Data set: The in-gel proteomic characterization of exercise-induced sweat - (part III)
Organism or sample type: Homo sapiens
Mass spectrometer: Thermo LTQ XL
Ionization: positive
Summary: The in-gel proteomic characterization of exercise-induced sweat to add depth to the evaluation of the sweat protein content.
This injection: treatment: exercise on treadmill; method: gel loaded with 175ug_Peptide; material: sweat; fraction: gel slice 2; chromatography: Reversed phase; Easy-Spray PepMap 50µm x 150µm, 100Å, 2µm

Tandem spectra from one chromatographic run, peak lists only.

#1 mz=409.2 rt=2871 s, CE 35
178.1 100
206.0 39
221.1 13
235.1 11
239.1 10
263.1 51
295.2 2
296.1 9
314.8 2
349.1 2
351.1 2
363.2 2
364.4 6
365.2 7
373.1 3
374.2 2
380.4 3
381.2 6
390.6 21
391.3 50
392.2 76
408.9 3

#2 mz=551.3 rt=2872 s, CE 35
249.1 4
252.1 21
267.0 3
306.2 3
324.1 5
347.1 9
363.2 7
365.2 4
381.2 4
409.3 3
419.3 3
437.2 9
438.2 11
480.2 3
488.2 3
505.4 3
506.3 12
515.4 6
516.3 14
523.3 29
533.2 45
534.2 100

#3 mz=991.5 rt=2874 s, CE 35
551.5 8
639.6 8
649.4 8
664.4 8
761.3 8
763.6 7
764.4 10
805.4 8
860.6 17
861.4 8
876.7 11
877.6 24
878.4 74
892.5 13
945.8 9
946.5 30
956.6 13
962.8 25
963.6 42
972.5 48
973.5 100
974.6 90

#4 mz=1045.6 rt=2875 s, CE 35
521.2 8
590.5 4
652.3 4
698.6 4
741.3 10
758.5 19
827.6 5
828.5 5
845.4 9
931.6 5
932.5 5
983.6 6
997.7 11
1001.0 5
1001.6 28
1009.6 15
1010.6 10
1015.6 33
1016.5 4
1027.0 14
1027.7 100
1028.6 41

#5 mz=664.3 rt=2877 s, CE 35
252.1 6
324.2 4
347.2 7
365.2 9
437.2 5
438.2 3
476.4 4
478.4 5
533.4 9
534.4 5
535.4 6
550.1 6
551.3 28
618.7 6
619.4 18
620.5 4
628.2 6
629.3 23
636.3 43
645.7 24
646.5 72
647.4 100

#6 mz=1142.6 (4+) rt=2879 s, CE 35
758.5 29
845.5 33
932.5 43
951.6 50
958.7 55
998.7 35
1045.6 65
1115.9 29
1124.6 40
1125.3 35
1127.1 37
1201.6 96
1212.9 52
1251.5 49
1258.8 35
1288.9 31
1338.0 32
1429.0 57
1437.2 66
1437.9 100
1438.7 50
1694.8 29

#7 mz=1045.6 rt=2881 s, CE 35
391.3 4
408.2 4
521.1 7
634.4 4
652.4 4
680.4 4
741.5 8
758.6 15
828.6 3
845.6 9
931.6 5
983.6 6
997.6 7
1001.2 8
1001.8 20
1009.6 9
1010.6 10
1011.6 5
1015.7 31
1027.0 14
1027.7 100
1028.6 38

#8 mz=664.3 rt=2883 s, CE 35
252.2 7
347.2 6
365.1 10
437.3 5
438.3 4
454.4 5
478.2 8
494.2 4
533.3 5
550.2 8
551.3 25
601.2 3
611.4 4
618.4 6
619.4 15
620.4 4
628.4 9
629.3 19
636.4 38
645.3 9
646.3 64
647.3 100

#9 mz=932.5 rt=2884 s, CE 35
359.2 5
391.2 5
521.3 9
590.4 5
681.4 5
698.3 10
723.4 6
741.4 18
758.4 20
827.4 5
870.6 6
884.4 15
887.9 7
888.6 24
895.8 7
896.6 11
897.6 11
898.6 7
902.5 42
913.7 26
914.6 100
915.5 48

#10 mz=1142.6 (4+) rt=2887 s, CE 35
758.5 24
836.5 30
837.3 23
839.1 23
845.6 32
932.6 57
951.4 50
953.3 28
959.0 60
999.1 26
1045.7 50
1110.9 31
1124.8 40
1201.6 91
1212.8 38
1251.1 36
1259.5 37
1332.0 28
1337.8 23
1429.1 30
1437.5 100
1438.4 93

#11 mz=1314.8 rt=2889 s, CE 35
539.5 6
557.5 7
725.5 9
758.5 13
808.5 9
826.5 6
921.6 9
939.6 18
1053.9 15
1122.7 10
1140.7 14
1159.0 10
1236.8 8
1254.9 37
1266.5 6
1270.8 30
1278.8 18
1279.9 13
1284.7 30
1295.9 8
1296.9 100
1297.9 37

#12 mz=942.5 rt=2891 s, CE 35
343.3 13
355.2 7
360.2 100
458.4 6
475.5 7
525.3 16
567.0 7
571.5 10
583.5 5
638.4 7
663.2 5
680.5 5
699.4 11
716.6 5
751.5 8
768.5 8
827.4 6
907.6 22
908.5 10
923.7 11
924.5 39
925.5 88

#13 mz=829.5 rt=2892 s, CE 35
325.2 4
342.4 4
343.2 16
360.2 100
414.1 5
458.3 7
475.2 7
525.3 8
554.3 5
567.4 8
571.4 13
588.4 7
638.3 7
655.4 9
716.4 4
777.4 5
793.4 5
794.5 23
795.5 19
810.7 15
811.6 48
812.5 44

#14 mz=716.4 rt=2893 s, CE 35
360.2 20
525.3 4
638.4 4
680.4 4
681.4 5
682.4 2
698.4 100
699.4 60

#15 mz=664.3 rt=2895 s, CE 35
252.1 8
324.1 4
347.4 6
478.3 5
517.5 5
533.5 5
534.4 5
535.4 5
537.4 5
550.5 5
551.3 28
579.3 6
611.1 7
618.6 4
619.3 18
620.5 5
628.3 5
629.3 20
636.4 40
645.6 11
646.4 76
647.3 100

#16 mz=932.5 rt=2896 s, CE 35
408.1 5
503.2 6
521.2 7
573.4 5
698.3 11
723.4 5
741.4 20
758.4 17
827.5 6
870.6 6
879.6 6
884.6 12
885.8 6
888.4 35
896.6 12
897.5 16
898.5 6
902.0 6
902.6 36
913.7 34
914.6 100
915.5 49

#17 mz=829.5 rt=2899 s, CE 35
325.2 4
342.5 5
343.3 16
360.1 100
456.3 4
458.4 7
475.2 8
525.3 9
554.3 4
567.4 7
570.9 4
571.6 9
588.3 6
638.2 6
655.4 7
777.4 5
793.8 7
794.5 20
795.5 20
810.4 11
811.4 45
812.5 51

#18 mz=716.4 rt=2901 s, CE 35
343.2 3
360.3 20
524.5 3
525.3 3
602.3 3
638.4 4
680.4 3
681.4 5
682.4 2
698.4 100
699.5 57

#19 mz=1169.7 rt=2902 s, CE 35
343.0 2
360.3 20
525.3 3
582.4 2
655.3 3
829.8 3
925.5 2
942.3 3
995.5 3
1055.7 3
1133.9 3
1134.7 8
1135.7 7
1150.7 7
1151.8 22
1152.7 100

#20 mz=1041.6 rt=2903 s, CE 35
795.4 11
800.4 13
826.8 15
878.7 12
926.7 13
927.5 9
931.1 19
988.5 10
990.7 10
1005.5 12
1006.5 39
1007.3 10
1012.1 15
1014.4 11
1018.1 23
1022.7 37
1023.4 100
1024.1 46
1024.7 52
1026.3 13
1028.6 16
1029.8 10

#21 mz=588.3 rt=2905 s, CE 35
175.1 4
325.2 5
326.1 3
342.3 3
343.2 14
360.2 100
475.3 2
509.3 3
553.2 3
554.3 5
570.1 20
571.3 23

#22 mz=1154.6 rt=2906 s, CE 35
597.5 15
686.3 15
799.4 18
912.5 11
923.6 8
928.6 10
940.5 21
971.6 7
1041.5 10
1049.6 8
1101.6 11
1109.9 18
1110.7 13
1118.5 13
1119.7 46
1120.7 11
1126.1 14
1126.9 8
1127.8 8
1135.7 27
1136.7 100
1137.6 75

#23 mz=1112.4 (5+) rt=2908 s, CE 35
932.6 22
953.4 19
958.9 39
959.7 22
1045.7 21
1053.5 31
1158.1 17
1171.1 25
1171.8 24
1196.2 33
1197.0 27
1201.9 47
1220.5 19
1225.3 100
1251.5 18
1253.5 37
1281.7 29
1282.4 19
1334.6 20
1343.9 26
1437.6 27
1438.6 33

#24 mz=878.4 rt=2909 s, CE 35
551.4 10
579.4 6
650.4 8
651.4 6
664.4 13
666.3 7
692.5 8
747.4 6
748.5 6
761.5 14
763.5 9
764.8 15
765.5 50
779.4 13
832.7 8
833.5 18
843.4 18
849.8 13
850.5 57
859.7 18
860.5 86
861.5 100

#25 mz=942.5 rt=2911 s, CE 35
325.1 6
343.3 14
355.2 7
360.2 100
475.4 9
524.7 6
525.4 12
571.4 8
583.4 6
588.4 5
680.3 8
699.4 12
716.4 6
751.4 8
768.6 8
829.7 8
882.4 5
907.5 14
908.5 10
923.7 13
924.5 45
925.7 87

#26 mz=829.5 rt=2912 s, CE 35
342.4 5
343.3 16
360.1 100
414.1 6
456.4 5
458.2 9
475.2 9
525.2 9
567.3 9
571.5 14
588.4 9
638.3 7
655.4 7
699.6 5
716.4 5
792.7 5
793.6 8
794.5 22
795.5 20
810.6 32
811.6 54
812.6 55

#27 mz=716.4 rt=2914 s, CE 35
360.2 18
525.2 3
602.6 4
638.4 3
680.5 3
681.4 6
698.4 100
699.4 52

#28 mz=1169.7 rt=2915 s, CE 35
360.3 17
565.4 3
695.4 3
716.4 2
829.2 3
942.5 4
960.5 2
978.6 3
995.4 4
1055.7 3
1112.2 4
1125.7 3
1134.6 9
1135.6 7
1150.5 6
1151.7 26
1152.7 100

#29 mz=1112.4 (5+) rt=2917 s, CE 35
932.5 19
951.4 23
953.3 22
958.9 44
1045.7 22
1052.9 15
1053.5 27
1171.6 44
1196.3 44
1201.3 19
1201.9 31
1220.8 27
1225.1 100
1251.1 18
1253.2 25
1253.8 16
1281.7 24
1334.6 20
1335.5 17
1343.8 38
1437.6 29
1438.6 20

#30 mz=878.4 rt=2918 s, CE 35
551.4 13
579.2 8
650.4 8
651.4 7
664.5 13
666.4 8
692.4 11
747.4 7
748.5 7
761.5 17
763.5 9
765.3 73
779.5 17
832.7 8
833.5 22
842.4 7
843.4 19
849.9 20
850.5 58
859.8 32
860.6 100
861.5 92

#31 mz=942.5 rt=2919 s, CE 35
343.2 16
355.2 7
360.2 100
458.4 7
475.3 8
525.3 16
567.4 6
571.4 7
638.3 8
680.4 9
699.4 8
716.6 6
751.5 7
768.4 12
829.6 8
900.6 6
907.6 17
908.6 8
919.9 6
923.7 8
924.6 52
925.6 69

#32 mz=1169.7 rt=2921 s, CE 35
343.3 3
360.3 15
525.3 3
565.0 3
829.3 2
942.7 3
995.5 3
1055.5 3
1112.0 3
1124.5 2
1134.6 7
1135.7 8
1150.8 8
1151.9 35
1152.7 100

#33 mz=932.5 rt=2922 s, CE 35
359.1 5
408.2 5
521.3 8
573.4 6
681.4 6
698.5 6
723.3 6
741.4 21
758.5 15
827.5 6
870.7 6
884.6 18
885.7 8
888.5 30
896.5 19
897.5 12
898.4 8
901.8 6
902.6 48
913.8 40
914.6 100
915.5 46

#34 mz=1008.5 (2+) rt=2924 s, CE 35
758.5 28
780.0 17
836.7 65
845.6 25
894.7 13
932.5 50
942.7 17
943.7 14
951.2 100
971.6 46
972.7 13
976.2 14
979.7 14
989.9 36
990.6 41
991.4 29
992.0 15
1045.6 65
1084.6 26
1201.7 66
1314.7 17
1427.9 14

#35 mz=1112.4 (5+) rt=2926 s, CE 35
932.6 31
953.0 21
958.8 32
959.5 33
1045.6 32
1053.4 49
1095.0 22
1171.4 48
1196.2 32
1196.8 30
1201.9 42
1220.4 29
1221.1 25
1224.5 34
1225.3 100
1253.5 31
1259.0 21
1281.4 25
1282.1 33
1344.0 40
1437.6 34
1438.6 47

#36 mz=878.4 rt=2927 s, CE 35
551.3 13
650.5 8
664.5 10
666.4 6
692.4 10
747.3 7
748.3 7
749.5 8
761.4 17
763.5 10
764.7 13
765.5 57
779.4 11
832.7 8
833.5 19
842.7 6
843.5 16
849.9 15
850.5 61
859.9 36
860.7 100
861.5 85

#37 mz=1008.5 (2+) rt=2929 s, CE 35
758.6 41
780.1 17
827.7 15
836.6 100
845.6 42
894.1 16
932.6 91
942.4 24
951.1 100
951.8 35
971.4 72
987.6 16
989.6 33
990.8 69
991.6 26
1045.7 84
1084.6 42
1171.8 15
1201.7 88
1240.8 18
1315.0 35
1428.0 14

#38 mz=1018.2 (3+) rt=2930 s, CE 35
716.4 59
829.5 54
933.9 25
942.6 100
943.5 29
982.5 31
986.2 60
987.6 27
999.9 69
1000.6 41
1001.5 33
1047.4 51
1056.1 76
1103.9 44
1112.7 44
1154.7 30
1169.1 27
1169.8 27
1280.8 26
1289.9 23
1347.4 35
1404.1 24

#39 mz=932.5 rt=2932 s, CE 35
503.3 7
521.3 8
539.3 6
573.0 7
698.3 8
741.3 19
758.4 18
817.9 7
827.5 8
867.8 8
868.7 6
884.5 11
885.8 8
888.6 25
895.9 8
896.6 10
897.6 15
898.6 6
902.5 44
913.9 37
914.6 100
915.6 53

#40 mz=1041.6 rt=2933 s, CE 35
467.2 11
686.4 11
698.6 10
712.6 21
782.5 16
793.5 10
810.5 16
827.6 22
928.5 11
988.5 17
997.7 12
1005.6 25
1006.5 41
1007.3 12
1011.8 14
1019.0 14
1020.1 15
1022.7 40
1023.6 100
1024.6 94
1026.3 29
1028.9 18

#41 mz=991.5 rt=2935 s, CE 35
551.2 12
649.5 9
664.4 9
692.5 9
763.5 10
764.4 10
777.5 11
860.5 14
861.5 10
876.7 15
877.9 45
878.5 60
892.5 19
945.9 17
946.6 24
947.7 9
956.5 14
962.8 12
963.5 59
972.6 35
973.6 100
974.6 97

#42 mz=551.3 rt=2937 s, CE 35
249.1 6
252.1 26
306.1 4
324.2 4
347.3 8
363.2 8
365.2 4
381.2 4
409.2 4
414.2 4
437.3 9
438.2 14
480.3 4
505.4 5
506.3 14
515.1 6
516.2 16
522.7 7
523.4 28
532.6 16
533.4 61
534.3 100

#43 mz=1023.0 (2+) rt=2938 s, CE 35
841.3 69
850.7 50
908.1 35
942.3 32
954.6 53
961.1 29
965.1 42
965.9 29
978.4 43
984.5 35
990.4 60
991.3 35
995.6 42
999.8 66
1004.2 95
1005.1 100
1073.4 34
1091.5 38
1117.5 35
1204.4 57
1245.7 31
1607.8 46

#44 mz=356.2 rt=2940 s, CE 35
215.1 3
225.1 6
227.1 4
243.0 100
253.1 4
266.9 4
268.1 8
297.1 2
309.0 2
310.0 13
311.1 15
312.1 3
314.9 4
321.2 4
328.1 6
332.8 2
337.4 11
338.1 66
339.1 16

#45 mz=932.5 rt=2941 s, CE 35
408.2 5
521.3 8
680.3 5
698.4 9
741.4 16
758.4 18
817.7 6
867.8 8
870.4 8
872.7 8
884.4 14
885.4 6
886.3 6
887.9 8
888.6 29
896.4 15
897.5 10
898.6 6
902.6 47
913.7 39
914.6 100
915.5 46

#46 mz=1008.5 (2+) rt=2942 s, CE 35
601.4 12
714.6 14
758.5 34
780.1 22
836.7 100
845.5 38
932.5 68
942.4 17
951.1 90
951.7 27
971.6 59
972.7 15
989.5 29
990.5 51
991.5 38
1045.6 71
1046.7 11
1084.6 29
1171.8 18
1201.7 69
1202.9 16
1314.8 26

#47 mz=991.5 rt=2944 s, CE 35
551.4 10
664.3 11
666.4 9
692.4 9
764.4 9
805.7 10
860.4 17
861.4 11
862.6 10
876.6 9
877.7 16
878.5 84
892.6 18
945.3 12
946.5 25
955.7 10
956.6 16
962.6 10
963.5 57
972.6 36
973.5 100
974.5 94

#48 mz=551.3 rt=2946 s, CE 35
249.0 4
252.3 19
306.1 4
324.3 4
346.6 3
347.4 7
363.1 7
365.1 5
381.1 4
409.2 4
419.1 4
437.3 9
438.2 13
480.3 4
505.2 4
506.2 14
515.2 5
516.3 19
523.2 32
532.5 12
533.4 61
534.4 100

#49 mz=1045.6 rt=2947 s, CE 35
521.3 13
634.5 4
698.3 5
741.5 8
758.4 18
827.5 4
845.6 9
931.9 6
983.5 7
997.6 8
1001.0 8
1001.7 26
1009.6 14
1010.5 7
1011.5 5
1015.7 37
1016.9 4
1024.0 5
1026.9 15
1027.6 100
1028.5 42
1030.4 9

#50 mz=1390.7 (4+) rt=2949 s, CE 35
932.6 48
951.7 38
1045.6 39
1201.6 79
1202.7 36
1316.1 74
1334.7 41
1343.4 57
1344.3 47
1372.5 45
1437.4 46
1438.1 89
1480.7 74
1481.4 66
1505.6 36
1523.7 41
1561.1 63
1561.8 74
1588.9 55
1594.5 89
1632.8 100
1670.5 45

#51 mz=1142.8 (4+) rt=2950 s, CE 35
758.5 27
836.8 28
932.6 48
951.4 36
958.9 24
1045.6 37
1084.6 20
1123.0 20
1124.8 33
1125.7 23
1201.8 55
1213.0 28
1251.2 22
1259.0 28
1265.0 21
1288.9 27
1332.0 22
1338.1 20
1428.5 20
1429.3 26
1437.3 61
1438.1 100

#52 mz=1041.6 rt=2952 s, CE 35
467.2 9
484.2 12
686.5 14
712.5 11
799.4 14
809.3 9
810.4 15
827.6 28
927.3 10
988.7 11
989.6 12
1005.6 25
1006.6 36
1013.7 11
1014.7 16
1020.5 17
1022.1 13
1023.4 89
1024.5 100
1026.1 30
1027.2 10
1028.8 13

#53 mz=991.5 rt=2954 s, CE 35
551.3 13
664.4 14
761.4 12
763.4 11
777.6 13
805.6 14
860.5 15
861.4 10
862.5 11
876.6 17
877.8 32
878.6 88
892.5 23
946.7 23
947.8 11
955.6 10
956.5 17
963.0 33
963.6 50
972.9 69
973.7 94
974.5 100

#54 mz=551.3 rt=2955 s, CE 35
249.1 3
252.1 21
306.2 3
324.1 4
347.2 8
363.2 6
365.3 4
381.2 5
409.2 4
437.3 10
438.2 11
466.2 3
505.3 4
506.3 12
507.3 3
515.2 5
516.3 14
522.7 4
523.4 23
532.6 13
533.3 47
534.3 100

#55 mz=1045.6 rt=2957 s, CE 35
521.1 7
539.3 5
741.3 9
758.6 18
827.4 8
845.5 6
914.6 4
931.7 6
980.7 4
983.6 10
997.7 7
1001.6 29
1009.6 14
1010.6 10
1011.6 5
1015.6 37
1024.0 4
1024.8 6
1026.9 27
1027.6 100
1028.6 30
1030.1 14

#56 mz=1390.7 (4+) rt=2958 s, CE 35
932.6 36
951.5 46
1045.5 52
1201.6 100
1202.6 36
1315.9 47
1343.8 57
1372.0 40
1372.8 69
1437.5 58
1438.3 57
1475.0 36
1480.3 38
1481.0 69
1505.8 65
1524.0 40
1555.9 43
1561.5 82
1594.7 59
1633.2 77
1670.3 51
1829.8 39

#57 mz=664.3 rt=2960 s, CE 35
252.1 4
347.0 7
365.3 6
437.3 4
516.1 5
527.2 4
533.2 4
534.3 4
550.4 10
551.4 23
579.3 4
618.3 7
619.3 20
620.1 4
628.3 10
629.4 18
635.8 9
636.5 38
644.0 4
645.7 30
646.5 72
647.3 100

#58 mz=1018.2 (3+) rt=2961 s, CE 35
475.4 38
588.3 36
716.5 73
829.5 77
942.7 100
943.7 28
986.2 26
1000.4 42
1001.3 33
1047.6 41
1056.0 47
1103.7 26
1104.5 28
1112.7 35
1169.3 63
1169.9 27
1233.4 41
1289.7 31
1290.3 34
1347.7 26
1404.3 31
1440.0 47

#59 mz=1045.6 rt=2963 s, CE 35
521.2 8
741.5 10
758.5 16
845.7 5
930.7 4
931.5 4
932.5 4
983.6 4
997.6 4
1001.6 23
1009.2 5
1009.8 10
1010.6 9
1015.6 29
1018.8 5
1024.2 7
1025.1 7
1026.5 10
1027.6 100
1028.6 37
1030.0 11
1030.9 4

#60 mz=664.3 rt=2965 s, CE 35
252.2 3
324.0 4
347.3 7
365.4 4
478.3 4
533.3 5
534.2 5
535.3 4
550.1 5
551.2 30
601.3 4
607.0 4
618.8 7
619.5 15
620.3 5
628.1 7
629.3 19
635.7 7
636.4 38
645.5 18
646.3 72
647.3 100

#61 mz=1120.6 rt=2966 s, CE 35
765.4 9
860.4 9
861.5 9
878.5 24
906.4 11
973.6 10
982.7 9
989.4 16
990.5 9
991.6 15
1006.9 21
1007.6 59
1021.5 17
1073.6 10
1075.7 23
1084.0 9
1085.6 21
1088.8 9
1092.6 49
1101.6 25
1102.6 100
1103.6 79

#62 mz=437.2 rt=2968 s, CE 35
156.0 5
205.9 4
221.0 10
249.0 50
251.1 7
264.2 5
267.2 42
290.2 4
306.3 3
324.2 23
343.0 4
352.2 11
390.1 3
391.2 6
392.2 12
393.1 7
401.1 5
409.3 76
417.1 5
419.1 100
420.1 8
437.1 7

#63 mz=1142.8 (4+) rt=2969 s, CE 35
758.5 40
932.5 39
951.3 39
958.7 56
998.7 27
1045.6 40
1067.1 24
1115.9 37
1123.8 30
1124.6 69
1125.5 26
1129.7 24
1201.5 70
1212.8 69
1251.1 37
1258.8 61
1288.7 46
1337.9 28
1429.4 24
1437.2 72
1437.8 100
1438.6 46
